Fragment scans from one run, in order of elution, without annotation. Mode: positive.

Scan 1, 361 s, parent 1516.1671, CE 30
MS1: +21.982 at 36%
- 86.0964 = 80
- 184.0733 = 999
- 788.6176 = 281

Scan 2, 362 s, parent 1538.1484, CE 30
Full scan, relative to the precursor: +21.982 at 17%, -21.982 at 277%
- 86.0964 = 168
- 146.9817 = 475
- 184.0733 = 139
- 304.2172 = 141
- 605.5472 = 102
- 627.5304 = 309
- 712.7193 = 45
- 751.5234 = 225
- 810.4390 = 46
- 810.5990 = 999

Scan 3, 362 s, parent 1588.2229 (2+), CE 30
- 71.0729 = 86
- 86.0964 = 409
- 124.9997 = 90
- 146.9814 = 226
- 184.0735 = 999
- 185.0763 = 86
- 198.0888 = 227
- 504.3448 = 355
- 505.3482 = 111
- 506.3575 = 119
- 627.5283 = 101
- 788.6132 = 90
- 810.5992 = 261
- 811.5939 = 97

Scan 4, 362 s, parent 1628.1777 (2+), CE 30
- 86.0965 = 340
- 146.9818 = 700
- 184.0731 = 829
- 304.2006 = 189
- 605.5462 = 146
- 627.5311 = 421
- 628.5328 = 55
- 751.5229 = 453
- 810.4397 = 53
- 810.5966 = 999
- 811.5946 = 230
- 812.6048 = 69
- 1598.1771 = 56
- 1628.1912 = 226

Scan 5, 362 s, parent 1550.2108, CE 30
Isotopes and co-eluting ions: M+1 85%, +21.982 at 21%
- 86.0965 = 106
- 125.0001 = 53
- 184.0734 = 999
- 762.6027 = 85
- 788.6160 = 90
- 1550.2053 = 83

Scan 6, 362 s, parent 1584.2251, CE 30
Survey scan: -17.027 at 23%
- 86.0964 = 117
- 125.0001 = 51
- 184.0733 = 999
- 788.6151 = 169
- 796.6188 = 64
- 1584.2418 = 52

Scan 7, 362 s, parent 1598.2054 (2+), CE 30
- 86.0964 = 202
- 146.9817 = 534
- 184.0736 = 49
- 198.0885 = 45
- 605.5493 = 183
- 627.5316 = 495
- 751.5242 = 356
- 802.6293 = 52
- 810.5974 = 999
- 1598.2047 = 430

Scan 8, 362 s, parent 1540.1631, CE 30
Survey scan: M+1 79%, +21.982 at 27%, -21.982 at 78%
- 86.0965 = 102
- 146.9824 = 82
- 184.0734 = 999
- 304.2154 = 49
- 629.5461 = 118
- 788.6169 = 217
- 810.5939 = 45
- 811.5971 = 72
- 812.6043 = 57

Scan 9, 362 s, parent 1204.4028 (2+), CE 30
- 86.0964 = 307
- 146.9817 = 850
- 605.5500 = 171
- 606.5559 = 48
- 627.5317 = 412
- 628.5372 = 139
- 751.5243 = 361
- 752.5289 = 116
- 810.5977 = 999
- 811.6008 = 390
- 1598.2168 = 95
- 1599.2009 = 89

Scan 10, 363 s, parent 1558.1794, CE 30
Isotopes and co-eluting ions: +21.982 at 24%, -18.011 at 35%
- 86.0964 = 82
- 184.0733 = 999
- 788.6163 = 247

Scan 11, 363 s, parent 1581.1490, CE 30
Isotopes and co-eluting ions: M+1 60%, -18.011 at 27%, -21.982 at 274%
- 86.0964 = 339
- 146.9818 = 696
- 184.0734 = 999
- 185.0768 = 194
- 186.0779 = 127
- 304.2069 = 80
- 605.5477 = 102
- 606.5522 = 72
- 627.5328 = 294
- 628.5360 = 205
- 751.5209 = 168
- 752.5289 = 121
- 810.5983 = 673
- 811.6014 = 619

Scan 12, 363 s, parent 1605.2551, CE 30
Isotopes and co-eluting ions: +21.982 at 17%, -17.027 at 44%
- 86.0964 = 160
- 124.9999 = 59
- 184.0733 = 999
- 185.0769 = 156
- 186.0779 = 47
- 790.6124 = 50
- 815.6290 = 42
- 816.6471 = 48
- 1605.2408 = 86

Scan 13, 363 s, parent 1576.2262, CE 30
- 86.0964 = 105
- 124.9998 = 55
- 184.0733 = 999
- 788.6159 = 232
- 1576.2218 = 83

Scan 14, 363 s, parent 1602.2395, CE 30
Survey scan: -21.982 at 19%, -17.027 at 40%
- 86.0965 = 131
- 124.9999 = 64
- 184.0733 = 999
- 788.6164 = 134
- 810.5965 = 44
- 814.6349 = 127
- 1602.2341 = 95

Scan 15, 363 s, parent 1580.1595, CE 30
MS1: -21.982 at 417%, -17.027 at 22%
- 86.0964 = 270
- 125.0000 = 62
- 146.9818 = 425
- 184.0733 = 999
- 185.0770 = 213
- 186.0782 = 98
- 605.5488 = 117
- 627.5317 = 273
- 751.5251 = 230
- 789.6193 = 74
- 790.6241 = 107
- 791.6277 = 55
- 810.5981 = 897

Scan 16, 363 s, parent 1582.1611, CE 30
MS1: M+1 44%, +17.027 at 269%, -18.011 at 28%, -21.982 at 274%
- 86.0965 = 447
- 146.9817 = 967
- 184.0733 = 999
- 605.5500 = 121
- 606.5568 = 84
- 627.5303 = 239
- 628.5352 = 233
- 629.5370 = 130
- 751.5219 = 145
- 752.5275 = 251
- 753.5263 = 156
- 810.5992 = 765
- 811.6035 = 927
- 812.6035 = 634

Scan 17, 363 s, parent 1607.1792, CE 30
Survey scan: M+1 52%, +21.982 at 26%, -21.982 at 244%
- 86.0965 = 418
- 146.9821 = 697
- 184.0733 = 999
- 185.0762 = 122
- 304.2227 = 169
- 627.5334 = 164
- 628.5333 = 163
- 712.8917 = 69
- 751.5251 = 139
- 752.5317 = 69
- 810.5978 = 483
- 811.6019 = 351
- 836.6120 = 266
- 837.6160 = 293

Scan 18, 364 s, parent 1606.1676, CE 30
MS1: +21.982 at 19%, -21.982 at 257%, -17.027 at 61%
- 86.0965 = 255
- 125.0004 = 76
- 146.9817 = 522
- 184.0734 = 999
- 185.0772 = 137
- 627.5327 = 171
- 631.5660 = 75
- 653.5469 = 113
- 751.5233 = 152
- 777.5382 = 106
- 788.6096 = 100
- 810.5984 = 575
- 814.5300 = 106
- 836.6139 = 356

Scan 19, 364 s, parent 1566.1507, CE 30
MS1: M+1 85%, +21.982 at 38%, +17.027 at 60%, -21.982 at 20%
- 71.0856 = 68
- 81.0699 = 46
- 91.0542 = 40
- 95.0855 = 116
- 184.0735 = 397
- 304.2020 = 110
- 341.3042 = 186
- 629.5496 = 611
- 655.5650 = 999
- 796.5995 = 40

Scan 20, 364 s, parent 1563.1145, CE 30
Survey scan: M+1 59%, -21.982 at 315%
- 120.9661 = 638
- 164.0085 = 773
- 184.0736 = 450
- 185.0762 = 63
- 304.1984 = 132
- 341.3056 = 162
- 629.5463 = 154
- 630.5519 = 118
- 651.5325 = 797
- 652.5356 = 729
- 749.5090 = 186
- 750.5058 = 169
- 792.5502 = 999
- 793.5521 = 914

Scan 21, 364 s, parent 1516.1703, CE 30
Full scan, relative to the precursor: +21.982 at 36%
- 184.0734 = 999
- 304.2297 = 41
- 788.6111 = 112
- 789.6227 = 145

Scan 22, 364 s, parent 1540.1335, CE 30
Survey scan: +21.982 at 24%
- 71.0856 = 59
- 79.0542 = 48
- 81.0699 = 88
- 85.1013 = 51
- 93.0699 = 91
- 95.0855 = 96
- 107.0855 = 52
- 109.1012 = 57
- 121.1012 = 51
- 184.0735 = 73
- 341.3049 = 352
- 342.3085 = 134
- 629.5502 = 999
- 630.5535 = 876

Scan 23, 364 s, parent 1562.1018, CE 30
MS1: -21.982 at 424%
- 120.9661 = 250
- 164.0083 = 276
- 184.0735 = 309
- 185.0767 = 56
- 304.2001 = 50
- 341.3057 = 95
- 629.5478 = 108
- 651.5321 = 586
- 749.5088 = 169
- 790.6185 = 44
- 792.5513 = 999

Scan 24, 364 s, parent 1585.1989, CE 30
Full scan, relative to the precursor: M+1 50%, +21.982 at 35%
- 86.0965 = 77
- 125.0000 = 45
- 184.0734 = 999
- 185.0770 = 55
- 788.6158 = 57
- 789.6227 = 60
- 814.5049 = 116
- 815.5258 = 71
- 815.6450 = 54

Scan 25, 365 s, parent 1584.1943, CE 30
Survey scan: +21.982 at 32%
- 86.0964 = 107
- 125.0000 = 42
- 184.0734 = 999
- 788.6157 = 66
- 814.5047 = 164

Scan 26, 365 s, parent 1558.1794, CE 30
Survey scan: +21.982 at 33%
- 86.0965 = 76
- 184.0735 = 999
- 788.6167 = 227

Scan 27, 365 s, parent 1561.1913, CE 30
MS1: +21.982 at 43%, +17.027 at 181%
- 86.0965 = 77
- 184.0734 = 999
- 185.0769 = 152
- 186.0778 = 46
- 304.2030 = 52
- 789.6216 = 96
- 790.6254 = 110

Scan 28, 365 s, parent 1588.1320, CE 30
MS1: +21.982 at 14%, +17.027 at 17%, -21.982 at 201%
- 86.0963 = 115
- 120.9664 = 250
- 164.0081 = 295
- 184.0734 = 999
- 185.0770 = 128
- 186.0780 = 52
- 304.2091 = 162
- 341.3034 = 208
- 629.5522 = 662
- 651.5318 = 166
- 677.5502 = 250
- 775.5220 = 70
- 792.5476 = 374
- 818.5649 = 532

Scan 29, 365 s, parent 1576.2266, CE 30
- 86.0964 = 116
- 124.9998 = 58
- 184.0734 = 999
- 788.6161 = 198
- 1576.2239 = 75

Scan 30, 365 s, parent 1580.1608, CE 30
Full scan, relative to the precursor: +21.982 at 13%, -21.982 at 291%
- 83.0856 = 40
- 86.0965 = 397
- 146.9817 = 980
- 184.0735 = 516
- 304.2240 = 104
- 605.5490 = 148
- 606.5520 = 54
- 627.5344 = 390
- 628.5331 = 273
- 751.5224 = 238
- 752.5249 = 210
- 810.5992 = 999
- 811.6010 = 997

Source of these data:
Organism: Homo sapiens
Instrument: Thermo Q Exactive HF hybrid Orbitrap
This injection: genotype: HADHA mutant; time: 6 days; treatment: fatty acid supplementation; material: iPSC-derived cardiomyocytes; method: reversed phase C18, positive mode; mass range: highmz
Data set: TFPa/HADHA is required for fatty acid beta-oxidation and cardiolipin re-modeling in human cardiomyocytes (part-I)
